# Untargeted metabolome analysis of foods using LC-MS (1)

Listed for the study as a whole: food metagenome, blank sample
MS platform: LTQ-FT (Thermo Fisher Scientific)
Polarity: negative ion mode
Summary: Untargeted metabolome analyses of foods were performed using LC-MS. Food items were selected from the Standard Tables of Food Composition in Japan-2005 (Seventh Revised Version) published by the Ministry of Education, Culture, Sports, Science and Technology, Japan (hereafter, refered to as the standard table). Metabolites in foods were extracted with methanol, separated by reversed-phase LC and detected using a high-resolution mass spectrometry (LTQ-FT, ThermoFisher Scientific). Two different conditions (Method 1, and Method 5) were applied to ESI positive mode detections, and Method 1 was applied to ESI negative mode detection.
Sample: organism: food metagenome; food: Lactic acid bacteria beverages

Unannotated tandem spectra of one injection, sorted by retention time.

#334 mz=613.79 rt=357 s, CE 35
[462.12] 15, [514.49] 46, [523.46] 100, [525.67] 43, [566.91] 59, [567.70] 54, [569.79] 46, [582.87] 7, [590.49] 59, [591.34] 17

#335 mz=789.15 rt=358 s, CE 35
[670.81] 60, [700.56] 22, [741.98] 72, [742.85] 100, [743.90] 30

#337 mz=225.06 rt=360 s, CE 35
[150.97] 3, [179.03] 100, [181.27] 8, [194.86] 4, [204.97] 9, [207.02] 13

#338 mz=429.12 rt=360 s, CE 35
[341.05] 6, [360.97] 3, [371.35] 10, [377.83] 5, [383.18] 100, [384.62] 13, [385.66] 10, [410.90] 5

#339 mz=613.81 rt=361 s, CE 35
[481.65] 14, [497.95] 7, [513.57] 9, [525.39] 100, [548.63] 17, [567.62] 22, [569.62] 7, [587.40] 27, [589.66] 8, [590.79] 39, [591.47] 85, [592.13] 26, [595.88] 22

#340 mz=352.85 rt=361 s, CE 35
[86.00] 5, [262.91] 100, [264.82] 7, [306.14] 6, [307.02] 13, [308.81] 10, [334.27] 4

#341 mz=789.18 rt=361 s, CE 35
[640.56] 30, [673.76] 100, [698.68] 57, [704.66] 99, [742.67] 46, [771.00] 25

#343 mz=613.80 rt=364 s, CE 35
[433.55] 100, [492.73] 32, [511.26] 49, [536.84] 16, [577.39] 14, [590.30] 83, [604.06] 69

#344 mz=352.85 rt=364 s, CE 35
[205.17] 4, [218.87] 4, [245.69] 3, [262.93] 100, [264.84] 5, [293.00] 8, [305.33] 3, [307.14] 13, [308.94] 6, [334.99] 7, [352.67] 5

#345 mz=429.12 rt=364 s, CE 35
[230.31] 8, [301.08] 6, [373.16] 4, [383.14] 100, [384.96] 7, [401.49] 10, [411.10] 18, [419.51] 5, [429.01] 4

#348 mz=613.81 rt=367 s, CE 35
[467.07] 5, [523.89] 6, [525.30] 19, [532.84] 3, [550.79] 4, [559.59] 9, [568.22] 17, [570.22] 13, [574.92] 24, [582.98] 9, [590.97] 100, [595.56] 42

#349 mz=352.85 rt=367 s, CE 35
[163.10] 5, [218.82] 9, [262.89] 100, [264.88] 16, [265.77] 6, [278.98] 4, [307.07] 10, [308.81] 12, [311.13] 4, [335.02] 6

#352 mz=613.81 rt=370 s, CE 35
[481.61] 20, [523.69] 40, [525.76] 100, [539.86] 43, [540.52] 17, [567.68] 42, [581.43] 57, [590.72] 77, [604.56] 51

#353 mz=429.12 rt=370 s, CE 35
[310.89] 4, [341.02] 4, [383.08] 100, [385.23] 5, [411.03] 3, [419.67] 7

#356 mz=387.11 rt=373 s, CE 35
[341.22] 100

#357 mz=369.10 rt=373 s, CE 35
[233.19] 5, [280.69] 5, [296.75] 3, [323.12] 100, [324.99] 3, [350.84] 6, [359.49] 5

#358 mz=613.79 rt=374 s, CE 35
[206.98] 28, [265.83] 12, [307.91] 8, [508.75] 9, [524.54] 17, [526.17] 37, [543.67] 15, [550.11] 7, [557.78] 26, [567.85] 100, [570.22] 47, [581.82] 38, [583.34] 20, [585.58] 12, [591.41] 23, [593.14] 15, [595.84] 17

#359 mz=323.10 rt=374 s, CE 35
[100.90] 10, [113.15] 8, [118.87] 13, [124.99] 9, [130.85] 23, [143.02] 13, [161.04] 74, [179.06] 11, [185.09] 13, [189.04] 13, [203.07] 22, [205.33] 13, [211.05] 28, [215.14] 13, [233.17] 83, [235.11] 11, [261.02] 24, [263.47] 7, [277.07] 86, [278.97] 50, [287.01] 8, [305.09] 100

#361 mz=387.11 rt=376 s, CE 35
[341.25] 100

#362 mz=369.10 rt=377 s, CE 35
[161.05] 4, [310.91] 3, [323.21] 100, [341.20] 4

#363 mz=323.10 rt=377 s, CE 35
[101.18] 8, [112.87] 5, [142.91] 15, [154.96] 13, [160.85] 38, [163.03] 5, [179.08] 14, [202.78] 17, [215.13] 21, [233.05] 43, [235.27] 30, [261.95] 7, [263.30] 5, [264.85] 15, [276.99] 96, [277.99] 8, [279.04] 42, [280.25] 7, [281.10] 6, [288.22] 6, [295.08] 6, [305.07] 100

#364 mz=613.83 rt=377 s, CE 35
[305.03] 12, [347.15] 52, [453.79] 23, [466.87] 17, [469.10] 42, [508.58] 9, [526.06] 37, [541.83] 27, [568.05] 76, [581.86] 100, [583.99] 31, [591.36] 57, [594.57] 12, [595.76] 12, [604.59] 51

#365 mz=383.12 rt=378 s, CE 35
[294.13] 4, [323.13] 30, [335.02] 4, [337.17] 8, [338.82] 6, [339.43] 8, [341.23] 100, [365.06] 4

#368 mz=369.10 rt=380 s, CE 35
[323.19] 100, [325.05] 6, [325.85] 3, [350.99] 5

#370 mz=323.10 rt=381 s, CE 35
[94.99] 5, [100.93] 5, [113.08] 16, [142.86] 12, [160.96] 42, [176.92] 6, [178.92] 26, [202.97] 12, [215.19] 15, [220.70] 8, [228.96] 7, [232.07] 14, [232.92] 25, [251.10] 18, [263.17] 6, [264.43] 5, [275.03] 7, [277.01] 100, [279.00] 56, [293.02] 5, [305.07] 66, [308.09] 7

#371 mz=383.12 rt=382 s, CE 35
[160.86] 6, [295.11] 7, [309.99] 4, [323.08] 39, [337.11] 30, [338.86] 5, [339.79] 7, [341.23] 100, [348.04] 4, [355.64] 6, [365.03] 21, [370.29] 8

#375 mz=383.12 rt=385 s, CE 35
[294.31] 6, [311.13] 5, [323.25] 28, [337.09] 5, [338.80] 10, [339.93] 4, [341.17] 100, [364.83] 12

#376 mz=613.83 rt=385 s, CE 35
[507.51] 10, [521.13] 5, [524.01] 17, [525.32] 100, [526.03] 3, [541.82] 12, [556.90] 20, [564.07] 28, [566.68] 5, [567.67] 29, [589.84] 4, [590.78] 99, [604.28] 11

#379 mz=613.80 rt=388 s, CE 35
[525.90] 15, [550.56] 32, [567.90] 45, [568.82] 8, [570.50] 50, [575.61] 18, [584.00] 36, [590.38] 76, [591.87] 100

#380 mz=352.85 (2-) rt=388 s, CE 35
[190.89] 8, [205.13] 5, [219.03] 10, [262.76] 100, [263.73] 6, [264.91] 8, [292.02] 3, [306.99] 42, [309.06] 7, [334.99] 7, [352.52] 5
